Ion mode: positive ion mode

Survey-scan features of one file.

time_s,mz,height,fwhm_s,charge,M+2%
1039,720.669,3.4e1,5,-,-
1039,665.637,3.2e1,3,-,-
1039,575.360,2.7e1,4,-,-
1039,495.438,1.6e1,3,-,-
1039,593.539,5.4e1,7,-,-
1039,560.472,5.3e1,11,-,-
1039,182.188,3.9e1,11,-,-
1039,542.510,3.2e1,4,-,-
1039,659.568,2.6e1,3,-,-
1039,304.968,2.5e1,6,-,-
1039,634.819,1.9e1,3,-,-
1039,516.424,1.7e1,4,-,-
1040,522.474,5.0e1,6,-,-
1040,617.522,4.6e1,4,-,-
1040,539.490,4.1e1,7,-,-
1040,714.625,3.0e1,4,-,-
1040,533.428,2.7e1,5,-,-
1040,713.610,2.0e1,5,-,-
1040,644.567,6.1e1,7,-,-
1040,548.475,5.9e1,15,-,-
1040,442.268,3.7e1,2,-,-
1040,547.454,3.4e1,5,-,-
1040,527.501,1.9e1,10,-,-
1040,257.125,1.4e1,8,-,-
1041,644.551,5.4e1,4,1,-
1041,629.526,3.6e1,6,-,-
1041,555.531,2.7e1,13,-,-
1041,158.966,7.2e1,21,-,-
1041,688.609,5.8e1,9,-,-
1041,589.495,5.3e1,9,-,-
1041,615.515,4.2e1,4,-,-
1041,498.866,3.0e1,6,-,-
1041,470.440,1.6e1,3,-,-
1042,802.715,2.2e1,5,-,-
1042,591.520,5.9e1,10,-,-
1042,565.512,4.7e1,7,-,-
1042,469.896,3.8e1,10,-,-
1042,535.463,3.7e1,22,-,-
1042,702.817,2.5e1,4,-,-
1042,186.148,1.7e1,7,-,-
